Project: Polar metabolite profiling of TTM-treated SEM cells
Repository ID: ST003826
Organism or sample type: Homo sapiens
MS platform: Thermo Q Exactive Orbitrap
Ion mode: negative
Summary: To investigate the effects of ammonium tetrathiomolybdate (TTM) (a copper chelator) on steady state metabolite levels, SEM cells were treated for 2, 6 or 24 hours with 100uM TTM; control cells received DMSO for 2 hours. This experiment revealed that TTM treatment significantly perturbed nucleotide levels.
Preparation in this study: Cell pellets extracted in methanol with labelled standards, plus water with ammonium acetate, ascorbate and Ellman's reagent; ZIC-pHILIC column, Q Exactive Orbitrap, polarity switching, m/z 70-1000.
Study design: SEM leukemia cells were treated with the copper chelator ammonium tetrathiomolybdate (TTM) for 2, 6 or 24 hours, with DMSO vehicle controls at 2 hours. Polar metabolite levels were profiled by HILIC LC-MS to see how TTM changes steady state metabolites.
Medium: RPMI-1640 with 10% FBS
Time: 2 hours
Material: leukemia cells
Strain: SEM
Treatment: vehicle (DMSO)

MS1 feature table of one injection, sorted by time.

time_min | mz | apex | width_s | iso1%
15.24 | 293.051 | 3.3e5 | 6 | -
15.24 | 157.014 | 2.8e5 | 12 | -
15.26 | 275.004 | 1.7e6 | 16 | 11
15.28 | 312.036 | 2.9e5 | 27 | -
15.34 | 410.960 | 3.4e6 | 21 | 15
15.34 | 213.981 | 1.7e6 | 24 | -
15.34 | 165.092 | 2.3e5 | 273 | -
15.44 | 229.994 | 2.5e5 | 14 | -
15.46 | 238.983 | 2.3e5 | 30 | -
15.58 | 444.947 | 4.3e5 | 27 | -
15.62 | 171.030 | 3.4e5 | 20 | -
15.66 | 287.004 | 1.8e6 | 19 | 12
15.72 | 210.988 | 3.7e5 | 33 | -
15.74 | 335.016 | 3.0e6 | 5 | -
15.74 | 136.033 | 1.1e6 | 6 | -
15.74 | 210.972 | 1.0e6 | 5 | -
15.74 | 217.035 | 8.8e5 | 4 | -
15.74 | 257.981 | 8.4e5 | 5 | -
15.74 | 321.001 | 7.3e5 | 5 | -
15.74 | 293.051 | 6.8e5 | 5 | -
15.74 | 239.003 | 6.4e5 | 5 | -
15.74 | 316.981 | 5.6e5 | 5 | -
15.74 | 201.004 | 5.5e5 | 6 | -
15.74 | 157.014 | 4.9e5 | 5 | -
15.74 | 334.991 | 3.9e5 | 6 | -
15.74 | 166.044 | 3.6e5 | 5 | -
15.74 | 221.030 | 3.5e5 | 5 | -
15.74 | 187.025 | 3.2e5 | 5 | -
15.74 | 155.000 | 3.0e5 | 37 | -
15.74 | 209.976 | 3.0e5 | 5 | -
15.74 | 175.024 | 3.0e5 | 5 | -
15.74 | 275.040 | 2.9e5 | 7 | -
15.74 | 270.938 | 2.5e5 | 7 | -
15.74 | 319.030 | 2.4e5 | 6 | -
15.78 | 242.978 | 7.1e5 | 15 | -
15.84 | 313.020 | 9.5e5 | 23 | -
15.88 | 257.981 | 2.2e6 | 6 | -
15.88 | 321.001 | 1.8e6 | 5 | -
15.88 | 217.035 | 1.4e6 | 5 | -
15.88 | 210.972 | 1.3e6 | 5 | -
15.88 | 166.054 | 1.2e6 | 335 | -
15.88 | 293.051 | 9.4e5 | 5 | -
15.88 | 307.989 | 9.4e5 | 5 | -
15.88 | 239.003 | 7.9e5 | 5 | -
15.88 | 259.984 | 7.8e5 | 5 | -
15.88 | 123.902 | 6.1e5 | 5 | -
15.88 | 316.981 | 6.1e5 | 5 | -
15.88 | 155.000 | 5.5e5 | 5 | -
15.88 | 201.004 | 5.1e5 | 6 | -
15.88 | 152.988 | 4.5e5 | 6 | -
15.88 | 276.987 | 4.3e5 | 5 | -
15.88 | 394.991 | 4.2e5 | 5 | -
15.88 | 165.996 | 4.0e5 | 7 | -
15.88 | 221.030 | 3.7e5 | 7 | -
15.88 | 394.986 | 3.7e5 | 5 | -
15.88 | 394.938 | 3.7e5 | 5 | -
15.88 | 365.975 | 3.5e5 | 6 | -
15.88 | 187.025 | 3.4e5 | 5 | -
15.88 | 260.992 | 3.0e5 | 5 | -
15.88 | 294.179 | 3.0e5 | 277 | -
15.88 | 273.025 | 3.0e5 | 6 | -
15.88 | 138.986 | 2.9e5 | 7 | -
15.88 | 209.976 | 2.9e5 | 5 | -
15.88 | 201.040 | 2.9e5 | 5 | -
15.88 | 247.045 | 2.8e5 | 6 | -
15.88 | 333.018 | 2.7e5 | 7 | -
15.88 | 287.040 | 2.6e5 | 8 | -
15.88 | 159.030 | 2.6e5 | 6 | -
15.88 | 305.051 | 2.4e5 | 9 | -
15.96 | 214.983 | 2.5e6 | 15 | 8
15.96 | 357.010 | 3.3e5 | 23 | -
16.02 | 389.036 | 6.2e5 | 23 | -
16.04 | 336.898 | 3.0e5 | 75 | 34
16.08 | 407.901 | 2.1e5 | 152 | -
16.15 | 278.056 | 3.6e6 | 7 | -
16.15 | 257.981 | 1.4e6 | 6 | -
16.15 | 248.045 | 1.4e6 | 12 | -
16.15 | 210.972 | 1.1e6 | 15 | -
16.15 | 308.067 | 1.1e6 | 8 | -
16.15 | 217.035 | 1.1e6 | 5 | -
16.15 | 274.000 | 1.1e6 | 8 | -
16.15 | 321.001 | 1.0e6 | 5 | -
16.15 | 293.051 | 8.4e5 | 5 | -
16.15 | 239.003 | 8.0e5 | 10 | -
16.15 | 219.031 | 7.8e5 | 12 | -
16.15 | 316.981 | 6.0e5 | 14 | -
16.15 | 201.004 | 5.8e5 | 5 | -
16.15 | 167.004 | 5.8e5 | 8 | -
16.15 | 259.984 | 4.6e5 | 5 | -
16.15 | 165.996 | 3.9e5 | 8 | -
16.15 | 120.999 | 3.7e5 | 8 | -
16.15 | 209.976 | 3.2e5 | 10 | -
16.15 | 175.024 | 2.9e5 | 8 | -
16.15 | 221.030 | 2.8e5 | 6 | -
16.15 | 187.025 | 2.6e5 | 15 | -
16.15 | 319.030 | 2.6e5 | 6 | -
16.15 | 247.045 | 2.5e5 | 13 | -
16.15 | 238.007 | 2.4e5 | 7 | -
16.15 | 231.051 | 2.3e5 | 11 | -
16.15 | 275.040 | 2.3e5 | 7 | -
16.15 | 138.985 | 2.2e5 | 8 | -
16.15 | 263.040 | 2.1e5 | 6 | -
16.15 | 174.040 | 2.0e5 | 12 | -
16.19 | 268.993 | 9.8e5 | 32 | 15
16.19 | 225.004 | 9.8e5 | 20 | 11
16.19 | 359.025 | 7.1e5 | 19 | 14
16.19 | 170.997 | 3.1e5 | 140 | -
16.19 | 305.015 | 2.7e5 | 13 | -
16.19 | 280.993 | 2.2e5 | 29 | 27
16.23 | 366.927 | 2.2e5 | 32 | -
16.33 | 235.953 | 8.7e5 | 93 | -
16.33 | 240.999 | 8.5e5 | 17 | 12
16.33 | 208.934 | 4.0e5 | 124 | -
16.33 | 231.974 | 3.3e5 | 19 | -
16.35 | 406.902 | 9.4e5 | 146 | -
16.43 | 106.041 | 4.8e5 | 8 | -
16.43 | 237.004 | 2.4e5 | 21 | -
16.45 | 287.953 | 3.6e5 | 31 | -
16.47 | 365.994 | 1.4e6 | 6 | -
16.47 | 288.949 | 1.2e6 | 30 | -
16.47 | 335.016 | 1.2e6 | 6 | -
16.47 | 366.986 | 7.1e5 | 6 | -
16.47 | 109.040 | 2.7e5 | 11 | -
16.47 | 386.972 | 2.6e5 | 12 | -
16.47 | 308.995 | 2.4e5 | 25 | -
16.53 | 268.009 | 9.8e5 | 22 | -
16.59 | 298.913 | 2.5e5 | 211 | -
16.61 | 194.940 | 2.4e5 | 192 | -
16.67 | 279.052 | 9.3e5 | 6 | -
16.67 | 335.016 | 8.2e5 | 6 | -
16.67 | 366.986 | 5.3e5 | 6 | -
16.77 | 233.924 | 2.4e5 | 106 | -
16.79 | 232.924 | 1.3e6 | 98 | -
16.79 | 313.930 | 8.6e5 | 108 | -
16.81 | 237.124 | 7.6e5 | 305 | -
16.83 | 106.041 | 4.4e5 | 8 | -
16.89 | 366.986 | 2.2e5 | 5 | -
16.95 | 154.947 | 2.2e6 | 78 | -
16.97 | 174.954 | 5.7e5 | 99 | -
16.99 | 246.990 | 3.3e5 | 6 | -
17.03 | 293.175 | 1.4e6 | 348 | -
17.03 | 251.015 | 6.2e5 | 98 | -
17.09 | 106.041 | 5.1e5 | 6 | -
17.09 | 109.040 | 3.8e5 | 5 | -
17.09 | 83.025 | 2.4e5 | 6 | -
17.19 | 364.991 | 3.7e6 | 6 | -
17.19 | 279.052 | 1.2e6 | 5 | -
17.19 | 335.016 | 8.2e5 | 6 | -
17.19 | 217.035 | 3.0e5 | 6 | -
17.19 | 293.051 | 2.6e5 | 6 | -
17.19 | 239.003 | 2.3e5 | 7 | -
17.27 | 350.975 | 7.9e5 | 65 | -
17.27 | 310.902 | 3.1e5 | 92 | -
17.27 | 292.891 | 3.0e5 | 117 | -
17.33 | 396.969 | 3.2e5 | 44 | -
17.37 | 153.997 | 3.4e6 | 44 | -
17.37 | 210.972 | 3.3e5 | 7 | -
17.37 | 386.972 | 2.3e5 | 7 | -
17.39 | 165.040 | 3.8e6 | 6 | 6
17.39 | 364.991 | 3.4e6 | 7 | 14
17.39 | 105.019 | 2.5e6 | 42 | -
17.39 | 279.052 | 1.1e6 | 5 | -
17.39 | 335.016 | 1.1e6 | 7 | -
17.39 | 249.042 | 3.7e5 | 5 | -
17.39 | 217.035 | 3.4e5 | 7 | -
17.39 | 309.063 | 3.3e5 | 5 | -
17.39 | 278.056 | 3.2e5 | 5 | -
17.39 | 293.051 | 2.2e5 | 7 | -
17.39 | 239.003 | 2.0e5 | 7 | -
17.39 | 308.995 | 2.0e5 | 8 | -
17.43 | 96.977 | 3.9e5 | 7 | -
17.47 | 116.928 | 7.6e5 | 14 | -
17.47 | 252.998 | 3.0e5 | 20 | -
17.47 | 392.863 | 2.1e5 | 140 | -
17.49 | 328.925 | 6.1e5 | 130 | -
17.49 | 250.947 | 3.3e5 | 134 | -
17.51 | 128.035 | 9.4e5 | 6 | -
17.51 | 106.041 | 3.2e5 | 13 | -
17.53 | 335.016 | 7.1e5 | 7 | 15
17.61 | 281.150 | 3.0e5 | 271 | 25
17.63 | 239.140 | 3.4e5 | 264 | -
17.67 | 173.957 | 8.7e5 | 110 | -
17.69 | 154.947 | 2.3e6 | 35 | -
17.69 | 155.947 | 2.5e5 | 97 | -
17.73 | 335.016 | 5.6e5 | 5 | -
17.73 | 106.041 | 2.3e5 | 6 | -
17.81 | 116.928 | 7.6e5 | 37 | -
17.81 | 268.993 | 3.8e5 | 19 | -
17.81 | 314.885 | 2.3e5 | 116 | -
17.83 | 279.052 | 1.0e6 | 10 | -
17.83 | 166.054 | 9.4e5 | 39 | -
17.83 | 188.020 | 3.0e5 | 109 | -
17.83 | 396.969 | 2.6e5 | 7 | -
17.83 | 257.981 | 2.5e5 | 12 | -
17.83 | 366.986 | 2.5e5 | 5 | -
17.95 | 128.035 | 8.9e5 | 8 | -
17.95 | 172.970 | 2.3e5 | 140 | -
17.95 | 254.919 | 2.1e5 | 46 | -
17.97 | 96.977 | 4.3e5 | 31 | -
17.99 | 204.913 | 2.1e5 | 90 | -
18.03 | 94.993 | 4.1e5 | 187 | -
18.11 | 169.098 | 2.1e5 | 334 | -
18.13 | 364.991 | 3.5e6 | 7 | 15
18.13 | 153.997 | 3.3e6 | 14 | -
18.13 | 279.052 | 1.5e6 | 4 | -
18.13 | 335.016 | 5.6e5 | 7 | -
18.13 | 257.981 | 3.5e5 | 5 | -
18.13 | 146.966 | 3.2e5 | 12 | -
18.13 | 310.877 | 2.4e5 | 20 | -
18.25 | 96.988 | 5.0e5 | 5 | -
18.27 | 105.019 | 3.5e6 | 7 | -
18.27 | 321.001 | 8.0e5 | 5 | -
18.27 | 416.946 | 6.1e5 | 5 | -
18.27 | 259.984 | 4.6e5 | 5 | -
18.27 | 123.902 | 4.4e5 | 24 | -
18.27 | 106.041 | 3.7e5 | 9 | -
18.27 | 138.986 | 3.2e5 | 4 | -
18.27 | 83.025 | 2.7e5 | 6 | -
18.27 | 109.040 | 2.7e5 | 12 | -
18.27 | 333.018 | 2.0e5 | 5 | -
18.31 | 200.957 | 2.1e5 | 12 | -
18.32 | 266.928 | 2.5e5 | 41 | -
18.34 | 944.023 | 2.5e5 | 9 | -
18.36 | 188.935 | 3.5e5 | 5 | -
18.38 | 162.966 | 8.2e5 | 21 | -
18.38 | 372.893 | 2.7e5 | 12 | -
18.40 | 228.927 | 1.2e6 | 7 | -
18.40 | 334.888 | 1.1e6 | 7 | -
18.40 | 522.862 | 5.9e5 | 20 | -
18.40 | 96.977 | 4.4e5 | 58 | -
18.40 | 124.983 | 2.8e5 | 21 | -
18.40 | 222.926 | 2.3e5 | 5 | -
18.40 | 98.023 | 2.2e5 | 28 | -
18.42 | 124.001 | 1.6e6 | 13 | -
18.42 | 364.990 | 1.2e6 | 5 | -
18.44 | 866.720 | 2.6e5 | 10 | -
18.44 | 690.276 | 2.4e5 | 13 | -
18.44 | 219.968 | 2.4e5 | 11 | -
18.44 | 314.918 | 2.1e5 | 25 | -
18.46 | 237.932 | 3.1e6 | 24 | -
18.46 | 227.947 | 1.4e6 | 22 | -
18.46 | 253.926 | 1.3e6 | 25 | -
18.46 | 359.891 | 1.3e6 | 23 | -
18.46 | 547.827 | 8.5e5 | 22 | -
18.46 | 156.955 | 6.7e5 | 22 | -
18.46 | 122.971 | 6.6e5 | 7 | -
18.46 | 465.855 | 6.0e5 | 21 | -
18.46 | 180.960 | 5.2e5 | 23 | -
18.46 | 180.926 | 4.4e5 | 17 | -
18.46 | 389.877 | 3.8e5 | 11 | -
18.46 | 683.441 | 3.2e5 | 15 | -
18.46 | 318.951 | 2.9e5 | 10 | -
18.46 | 420.864 | 2.9e5 | 10 | -
18.46 | 207.953 | 2.8e5 | 16 | -
18.46 | 225.968 | 2.7e5 | 18 | -
18.46 | 434.855 | 2.1e5 | 24 | -
18.48 | 270.942 | 3.0e6 | 24 | -
18.48 | 449.860 | 2.1e6 | 21 | -
18.48 | 453.849 | 1.9e6 | 18 | -
18.48 | 441.863 | 1.9e6 | 23 | -
18.48 | 758.756 | 1.9e6 | 18 | 16
18.48 | 211.952 | 1.6e6 | 28 | -
18.48 | 293.919 | 1.6e6 | 24 | -
18.48 | 162.952 | 1.2e6 | 13 | -
18.48 | 555.825 | 9.5e5 | 18 | -
18.48 | 739.260 | 6.3e5 | 15 | 57
18.48 | 595.817 | 5.1e5 | 17 | -
18.48 | 286.924 | 5.0e5 | 22 | -
18.48 | 185.976 | 4.2e5 | 29 | -
18.48 | 931.191 | 4.0e5 | 14 | -
18.48 | 692.783 | 3.5e5 | 16 | -
18.48 | 91.639 | 3.3e5 | 18 | -
18.48 | 637.294 | 2.8e5 | 13 | -
18.48 | 138.999 | 2.7e5 | 23 | -
18.48 | 226.017 | 2.7e5 | 33 | -
18.48 | 79.864 | 2.1e5 | 18 | -
18.50 | 738.758 | 2.6e6 | 18 | 14
18.50 | 771.746 | 2.5e6 | 15 | 17
18.50 | 416.899 | 1.9e6 | 22 | -
18.50 | 613.801 | 1.7e6 | 21 | 50
18.50 | 908.709 | 1.6e6 | 21 | 12
18.50 | 489.852 | 1.5e6 | 20 | -
18.50 | 825.730 | 1.3e6 | 18 | 58
18.50 | 399.883 | 1.1e6 | 23 | -
18.50 | 246.942 | 1.0e6 | 23 | -
18.50 | 375.922 | 7.6e5 | 22 | -
18.50 | 792.243 | 6.0e5 | 10 | 55
18.50 | 754.085 | 5.0e5 | 9 | -
18.50 | 147.963 | 4.8e5 | 23 | -
18.50 | 305.919 | 4.3e5 | 24 | -
18.50 | 268.909 | 4.1e5 | 20 | -
18.50 | 122.962 | 4.1e5 | 13 | -
18.50 | 508.849 | 4.1e5 | 13 | -
18.50 | 789.405 | 4.0e5 | 17 | -
18.50 | 574.819 | 3.9e5 | 20 | -
18.50 | 845.226 | 3.9e5 | 14 | 82
18.50 | 411.883 | 2.7e5 | 24 | -
18.50 | 732.092 | 2.7e5 | 14 | -
18.50 | 286.890 | 2.6e5 | 23 | -
18.50 | 91.637 | 2.6e5 | 22 | -
18.50 | 99.009 | 2.5e5 | 78 | -
18.50 | 306.921 | 2.4e5 | 35 | -
18.50 | 103.413 | 2.2e5 | 20 | -
18.50 | 767.752 | 2.0e5 | 13 | -
18.50 | 763.256 | 2.0e5 | 16 | -
18.52 | 665.779 | 3.6e6 | 20 | 21
18.52 | 652.789 | 3.3e6 | 21 | 17
18.52 | 310.934 | 2.5e6 | 23 | -
18.52 | 401.369 | 2.3e6 | 16 | -
18.52 | 368.383 | 2.0e6 | 22 | 63
18.52 | 468.855 | 1.2e6 | 20 | -
18.52 | 442.864 | 1.1e6 | 23 | -
18.52 | 383.888 | 1.1e6 | 22 | -
18.52 | 802.743 | 8.0e5 | 20 | -
18.52 | 970.684 | 7.5e5 | 13 | -
18.52 | 82.975 | 6.5e5 | 10 | -
18.52 | 548.827 | 6.5e5 | 15 | -
18.52 | 873.380 | 5.6e5 | 9 | -
18.52 | 199.955 | 4.9e5 | 23 | -
18.52 | 983.672 | 4.5e5 | 14 | -
18.52 | 551.323 | 3.8e5 | 11 | -
18.52 | 878.211 | 3.7e5 | 17 | -
18.52 | 825.227 | 3.3e5 | 18 | -
18.52 | 122.972 | 3.1e5 | 7 | -
18.52 | 99.043 | 3.1e5 | 24 | -
18.52 | 98.024 | 3.0e5 | 6 | -
18.52 | 454.351 | 2.8e5 | 18 | -
18.52 | 228.957 | 2.8e5 | 14 | -
18.52 | 270.961 | 2.4e5 | 29 | -
18.52 | 749.763 | 2.0e5 | 10 | -
18.52 | 657.289 | 2.0e5 | 11 | -
18.52 | 83.725 | 2.0e5 | 22 | -
18.54 | 685.777 | 3.3e6 | 17 | 14
18.54 | 309.950 | 2.9e6 | 26 | 6
18.54 | 484.849 | 2.3e6 | 22 | -
18.54 | 187.955 | 1.8e6 | 26 | 11
18.54 | 482.870 | 1.2e6 | 18 | -
18.54 | 480.852 | 1.0e6 | 22 | -
18.54 | 864.720 | 9.7e5 | 18 | 32
18.54 | 134.973 | 8.6e5 | 26 | -
18.54 | 84.991 | 7.6e5 | 35 | -
18.54 | 230.947 | 7.6e5 | 21 | -
18.54 | 295.405 | 7.3e5 | 23 | -
18.54 | 860.049 | 5.9e5 | 11 | -
18.54 | 408.883 | 5.4e5 | 5 | -
18.54 | 101.989 | 5.2e5 | 15 | -
18.54 | 99.006 | 4.6e5 | 21 | -
18.54 | 895.369 | 4.4e5 | 16 | -
18.54 | 580.312 | 3.7e5 | 13 | -
18.54 | 205.006 | 3.6e5 | 20 | -
18.54 | 590.813 | 2.9e5 | 23 | -
18.54 | 326.917 | 2.3e5 | 18 | -
18.54 | 743.258 | 2.3e5 | 8 | -
18.54 | 138.015 | 2.2e5 | 14 | -
18.54 | 505.847 | 2.1e5 | 25 | -
18.54 | 222.926 | 2.1e5 | 16 | -
18.55 | 632.793 | 3.8e6 | 17 | 15
18.55 | 256.926 | 3.8e6 | 26 | -
18.55 | 296.919 | 2.5e6 | 28 | -
18.55 | 376.906 | 2.3e6 | 23 | -
18.55 | 362.891 | 2.2e6 | 23 | -
18.55 | 348.387 | 2.1e6 | 22 | 55
18.55 | 791.742 | 2.0e6 | 18 | 17
18.55 | 402.883 | 1.8e6 | 22 | -
18.55 | 124.001 | 1.7e6 | 23 | -
18.55 | 844.725 | 1.6e6 | 13 | -
18.55 | 877.710 | 1.4e6 | 18 | -
18.55 | 897.705 | 1.4e6 | 10 | 22
18.55 | 150.962 | 1.2e6 | 29 | -
18.55 | 526.827 | 9.6e5 | 18 | -
18.55 | 164.978 | 9.5e5 | 26 | -
18.55 | 560.316 | 9.3e5 | 15 | 62
18.55 | 666.281 | 8.3e5 | 13 | -
18.55 | 613.299 | 7.8e5 | 14 | -
18.55 | 163.994 | 7.7e5 | 30 | -
18.55 | 950.689 | 7.0e5 | 13 | -
18.55 | 123.971 | 6.2e5 | 29 | -
18.55 | 243.978 | 6.1e5 | 24 | -
18.55 | 719.264 | 5.5e5 | 15 | -
18.55 | 588.835 | 5.3e5 | 21 | -
18.55 | 102.990 | 4.6e5 | 28 | -
18.55 | 646.789 | 4.3e5 | 13 | -
18.55 | 481.886 | 4.0e5 | 21 | -
18.55 | 100.001 | 3.9e5 | 23 | -
18.55 | 356.904 | 3.8e5 | 23 | -
18.55 | 710.272 | 3.3e5 | 24 | -
18.55 | 696.776 | 3.1e5 | 14 | -
18.55 | 172.963 | 2.5e5 | 28 | -
18.55 | 199.982 | 2.4e5 | 15 | -
18.55 | 191.950 | 2.2e5 | 29 | -
18.57 | 579.810 | 2.6e6 | 11 | 11
18.57 | 314.899 | 2.5e6 | 22 | -
18.57 | 686.279 | 6.6e5 | 10 | 72
18.57 | 633.295 | 5.9e5 | 16 | -
18.57 | 378.886 | 4.6e5 | 22 | -
18.57 | 767.415 | 4.3e5 | 13 | -
18.57 | 838.059 | 4.0e5 | 22 | -
18.57 | 165.973 | 3.9e5 | 17 | -
18.57 | 384.875 | 3.4e5 | 13 | -
18.57 | 898.207 | 2.6e5 | 23 | 118
